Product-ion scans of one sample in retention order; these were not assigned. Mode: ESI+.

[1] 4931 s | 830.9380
#peak_mz,int
830.940,1.00
184.073,0.02

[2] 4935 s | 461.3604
#peak_mz,int
289.231,1.00
303.078,0.88
141.126,0.84
155.101,0.70
307.128,0.43
99.116,0.39
85.108,0.39
321.183,0.36
148.967,0.09
83.056,0.09
443.351,0.07

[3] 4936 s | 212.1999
#peak_mz,int
72.060,1.00
152.020,0.64
194.176,0.44
57.961,0.43
195.181,0.35
153.192,0.32
166.100,0.25
180.225,0.12
138.075,0.05
128.050,0.05
156.097,0.05
168.002,0.04

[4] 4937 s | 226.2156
#peak_mz,int
208.109,1.00
180.169,0.98
209.246,0.62
166.073,0.54
169.216,0.31
185.035,0.28
58.020,0.23
167.120,0.22
170.188,0.15
151.138,0.12
198.219,0.07
181.135,0.06
154.144,0.06
136.152,0.06
111.146,0.05

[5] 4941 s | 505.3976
#peak_mz,int
488.426,1.00
497.171,0.86
487.493,0.73
445.204,0.33
364.440,0.22
421.112,0.20
464.240,0.20
432.275,0.15
253.098,0.14
420.244,0.14
411.241,0.14
345.291,0.13
460.345,0.12
319.124,0.12
281.287,0.11
123.102,0.11
447.219,0.10
415.277,0.10

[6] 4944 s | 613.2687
#peak_mz,int
596.234,1.00
595.245,0.25
340.071,0.24
357.165,0.13
265.269,0.07
357.998,0.06
311.317,0.05
450.451,0.05
356.067,0.05

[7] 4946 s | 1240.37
#peak_mz,int
1223.042,1.00
1222.086,0.37
517.249,0.34
1223.796,0.33
1099.458,0.33
781.090,0.29
589.714,0.28
291.255,0.27
1202.799,0.24
627.526,0.24
727.732,0.23
473.670,0.22
911.031,0.22
1015.530,0.21
268.161,0.20
1204.784,0.18
1199.296,0.18
1205.388,0.17

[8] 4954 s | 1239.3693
#peak_mz,int
1222.371,1.00
1205.427,0.27
649.488,0.19
576.978,0.19
1197.186,0.18
253.257,0.16
974.136,0.15
1180.079,0.15
1199.527,0.14
1118.312,0.14
530.713,0.12
1151.106,0.12
639.514,0.11
1187.235,0.10
726.130,0.09
739.827,0.09
883.110,0.08
1219.536,0.07

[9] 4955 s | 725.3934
#peak_mz,int
608.759,1.00
708.506,0.39
707.851,0.27
666.522,0.26
365.318,0.24
627.626,0.18
364.298,0.18
362.272,0.15
340.034,0.12
333.407,0.12
706.927,0.09
594.744,0.07
667.567,0.07
580.667,0.05
361.285,0.05
605.329,0.05
469.340,0.04

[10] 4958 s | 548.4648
#peak_mz,int
530.411,1.00
531.374,0.83
490.393,0.40
488.525,0.32
532.148,0.18
504.374,0.17
512.441,0.14
270.274,0.12
123.047,0.11
491.389,0.11
295.281,0.10
522.615,0.10
460.485,0.10
540.076,0.10
345.125,0.09
179.043,0.09
409.186,0.09
513.570,0.08

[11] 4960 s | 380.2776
#peak_mz,int
362.260,1.00
363.169,0.71
334.322,0.69
338.300,0.48
295.029,0.48
321.293,0.41
236.950,0.30
289.121,0.28
138.009,0.24
194.250,0.23
344.189,0.22
320.303,0.22
288.353,0.19
279.249,0.19
230.008,0.18
129.174,0.17
293.062,0.17
109.106,0.17

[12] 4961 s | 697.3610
#peak_mz,int
680.187,1.00
323.301,0.73
580.747,0.46
552.676,0.27
340.117,0.21
678.582,0.10
311.199,0.10
566.995,0.09
637.579,0.06

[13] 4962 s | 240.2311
#peak_mz,int
100.129,1.00
222.246,0.52
182.118,0.52
181.183,0.48
194.239,0.48
223.235,0.33
180.178,0.24
169.169,0.21
154.184,0.13
140.163,0.11
183.094,0.10
152.165,0.09
168.211,0.08
206.244,0.08
155.191,0.07
224.122,0.06
179.080,0.05
212.118,0.04

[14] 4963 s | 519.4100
#peak_mz,int
501.606,1.00
461.359,0.29
297.352,0.25
492.572,0.23
434.150,0.21
419.504,0.21
375.213,0.20
323.290,0.18
445.354,0.18
403.941,0.17
500.867,0.17
283.304,0.16
287.284,0.15
188.125,0.15
351.983,0.15
397.311,0.13
407.262,0.13
459.789,0.12

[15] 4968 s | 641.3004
#peak_mz,int
624.309,1.00
267.319,0.65
623.354,0.36
339.865,0.18
583.293,0.06
370.264,0.04

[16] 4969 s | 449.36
#peak_mz,int
141.179,1.00
291.183,0.95
290.194,0.95
142.128,0.69
449.356,0.46
289.189,0.34
309.304,0.27
308.283,0.16
431.448,0.14
143.116,0.10
391.114,0.09
150.100,0.07
307.166,0.06
432.405,0.05
393.240,0.05
292.104,0.04

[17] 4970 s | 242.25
#peak_mz,int
182.085,1.00
143.189,0.63
224.214,0.42
183.138,0.39
225.176,0.29
200.170,0.14
160.133,0.11
181.080,0.09
206.220,0.08
197.224,0.06
211.209,0.06

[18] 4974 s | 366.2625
#peak_mz,int
349.412,1.00
348.385,0.96
309.059,0.33
308.259,0.33
330.329,0.28
324.398,0.14
268.326,0.13
322.401,0.13
199.976,0.13
340.214,0.11
180.144,0.11
184.128,0.11
95.058,0.10
219.115,0.10
240.198,0.10
311.108,0.10
212.193,0.09
296.302,0.07

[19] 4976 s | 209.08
#peak_mz,int
149.044,1.00
191.017,0.77
166.960,0.53
182.219,0.12

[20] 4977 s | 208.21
#peak_mz,int
100.111,1.00

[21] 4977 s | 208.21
#peak_mz,int
180.230,1.00
166.796,0.93
191.161,0.91
153.146,0.25
148.995,0.20
190.183,0.14
152.025,0.11
138.163,0.11
167.847,0.10

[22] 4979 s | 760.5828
#peak_mz,int
184.043,1.00
619.656,0.06
743.723,0.04

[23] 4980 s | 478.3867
#peak_mz,int
419.851,1.00
360.838,0.34
102.127,0.26
304.903,0.25
322.913,0.22
167.993,0.15
263.901,0.08
418.857,0.07
103.130,0.06
206.098,0.04

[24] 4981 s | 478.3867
#peak_mz,int
460.518,1.00
461.494,0.30
418.288,0.21
420.354,0.18
419.332,0.11
462.463,0.08
393.187,0.07
382.065,0.07
277.168,0.06
288.132,0.06
443.397,0.06
245.181,0.06
437.728,0.06
421.172,0.06
446.297,0.05
364.031,0.05
363.160,0.05
167.991,0.04

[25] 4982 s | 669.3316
#peak_mz,int
652.397,1.00
295.250,0.76
552.736,0.34
340.005,0.23
436.041,0.16
651.310,0.16
311.240,0.10
277.257,0.09
611.573,0.05
437.053,0.04

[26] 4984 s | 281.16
#peak_mz,int
150.026,1.00
151.028,0.72
149.023,0.57
281.159,0.34
254.846,0.17
254.062,0.15
223.834,0.13
100.014,0.13
91.899,0.13

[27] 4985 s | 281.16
#peak_mz,int
207.081,1.00
206.088,0.42
205.161,0.17
151.100,0.14
263.277,0.12
150.086,0.12
149.072,0.08

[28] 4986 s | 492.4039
#peak_mz,int
474.547,1.00
447.460,0.78
433.493,0.52
483.973,0.47
270.340,0.27
434.347,0.24
475.509,0.24
470.942,0.22
170.175,0.22
343.194,0.19
384.191,0.19
446.800,0.17
310.205,0.17
431.849,0.16
335.128,0.14
280.291,0.14
292.172,0.13
325.285,0.12

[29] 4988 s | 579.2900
#peak_mz,int
301.119,1.00
562.679,0.48
571.007,0.04

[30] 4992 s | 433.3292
#peak_mz,int
275.137,1.00
141.170,0.89
127.125,0.85
289.071,0.84
85.083,0.50
293.201,0.35
307.171,0.23
149.049,0.19
415.348,0.10
321.017,0.08
416.186,0.06
375.329,0.04
323.101,0.04

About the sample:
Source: Homo sapiens
Instrument: LTQ Orbitrap Velos
Preparation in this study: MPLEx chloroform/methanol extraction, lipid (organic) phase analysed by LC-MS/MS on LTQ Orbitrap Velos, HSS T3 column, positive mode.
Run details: method: lipidomics, positive mode, HSS T3 column, LTQ Orbitrap Velos; material: primary human microvascular endothelial cells; treatment: icMERS-CoV infection; extract: MPLEx chloroform phase (lipids); time: 0 h
Project: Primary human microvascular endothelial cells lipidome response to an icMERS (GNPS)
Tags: omics, lipidomics, MERS-CoV
Repository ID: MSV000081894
